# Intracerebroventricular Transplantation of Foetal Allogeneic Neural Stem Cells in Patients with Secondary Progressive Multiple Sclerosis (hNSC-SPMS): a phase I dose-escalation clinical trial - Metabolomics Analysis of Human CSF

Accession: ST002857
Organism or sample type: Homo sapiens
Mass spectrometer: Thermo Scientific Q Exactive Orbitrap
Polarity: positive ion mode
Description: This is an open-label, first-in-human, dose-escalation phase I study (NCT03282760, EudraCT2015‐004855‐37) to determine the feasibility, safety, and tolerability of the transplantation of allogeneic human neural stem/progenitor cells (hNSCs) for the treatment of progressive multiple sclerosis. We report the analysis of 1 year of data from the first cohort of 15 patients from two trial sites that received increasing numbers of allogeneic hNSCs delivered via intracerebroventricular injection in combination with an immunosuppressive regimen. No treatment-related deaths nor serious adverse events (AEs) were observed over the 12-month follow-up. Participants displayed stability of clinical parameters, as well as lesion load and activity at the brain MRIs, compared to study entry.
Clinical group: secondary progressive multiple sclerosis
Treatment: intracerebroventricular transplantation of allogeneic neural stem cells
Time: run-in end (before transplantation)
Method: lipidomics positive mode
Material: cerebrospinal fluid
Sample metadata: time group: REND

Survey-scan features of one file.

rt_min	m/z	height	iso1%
4.61	220.139	2.2e4	-
4.61	590.427	1.6e4	-
4.61	497.153	1.5e4	-
4.63	479.320	1.8e5	-
4.63	420.246	1.1e5	-
4.63	156.158	3.2e4	-
4.63	257.168	3.1e4	-
4.63	501.233	2.7e4	-
4.63	493.166	2.6e4	-
4.63	383.222	2.5e4	-
4.63	436.342	2.1e4	-
4.63	288.066	1.9e4	-
4.66	204.020	4.7e4	-
4.66	468.390	2.4e4	-
4.66	160.133	1.5e4	-
4.68	141.139	1.1e5	-
4.68	360.208	5.6e4	-
4.68	209.201	4.5e4	-
4.68	252.167	4.5e4	-
4.68	158.154	2.2e4	-
4.68	218.175	1.5e4	-
4.70	247.051	2.1e5	-
4.70	418.222	1.7e5	25
4.70	135.080	1.3e5	-
4.70	290.082	9.1e4	-
4.70	228.020	4.9e4	-
4.70	643.346	2.9e4	-
4.70	493.259	2.7e4	-
4.70	248.050	2.6e4	-
4.70	283.047	1.4e4	-
4.72	435.142	1.7e5	-
4.72	167.154	8.9e4	-
4.72	451.120	7.7e4	-
4.72	225.209	4.7e4	-
4.72	678.363	4.1e4	-
4.72	478.138	3.5e4	-
4.72	433.108	3.4e4	-
4.72	232.072	1.7e4	-
4.74	255.103	6.8e4	-
4.74	278.128	4.8e4	-
4.74	256.184	4.6e4	-
4.74	430.259	3.9e4	-
4.74	457.153	2.7e4	-
4.74	453.116	2.2e4	-
4.74	470.090	1.8e4	-
4.77	177.044	2.2e5	-
4.77	218.070	1.8e5	-
4.77	175.064	1.7e5	-
4.77	237.137	1.7e5	-
4.77	235.122	1.6e5	-
4.77	217.111	1.3e5	-
4.77	342.071	1.2e5	-
4.77	301.045	1.2e5	-
4.77	146.154	1.1e5	-
4.77	236.072	1.1e5	-
4.77	277.169	1.1e5	-
4.77	279.184	1.1e5	-
4.77	459.187	1.0e5	38
4.77	249.254	1.0e5	-
4.77	319.055	1.0e5	-
4.77	326.094	9.6e4	-
4.77	237.101	9.6e4	-
4.77	235.238	8.7e4	-
4.77	241.123	7.7e4	-
4.77	258.138	7.3e4	-
4.77	303.078	7.3e4	-
4.77	475.164	7.1e4	-
4.77	337.058	6.5e4	-
4.77	239.126	6.2e4	-
4.77	204.090	6.2e4	-
4.77	321.080	5.9e4	-
4.77	198.080	5.4e4	-
4.77	199.039	5.2e4	-
4.77	201.108	4.7e4	-
4.77	496.340	4.3e4	-
4.77	323.077	3.9e4	-
4.77	238.070	3.6e4	-
4.77	217.042	3.5e4	-
4.77	266.145	2.8e4	-
4.77	195.046	2.7e4	-
4.77	216.981	2.6e4	-
4.77	176.023	2.5e4	-
4.77	236.012	2.3e4	-
4.79	221.123	2.2e5	10
4.79	218.107	2.2e5	-
4.79	178.050	2.1e5	-
4.79	165.051	1.9e5	-
4.79	241.086	1.9e5	-
4.79	260.154	1.8e5	-
4.79	158.012	1.8e5	-
4.79	140.002	1.7e5	-
4.79	220.028	1.7e5	-
4.79	159.033	1.6e5	-
4.79	225.108	1.6e5	-
4.79	140.986	1.5e5	-
4.79	185.083	1.5e5	-
4.79	241.036	1.4e5	-
4.79	161.066	1.3e5	-
4.79	177.080	1.3e5	-
4.79	158.049	1.1e5	-
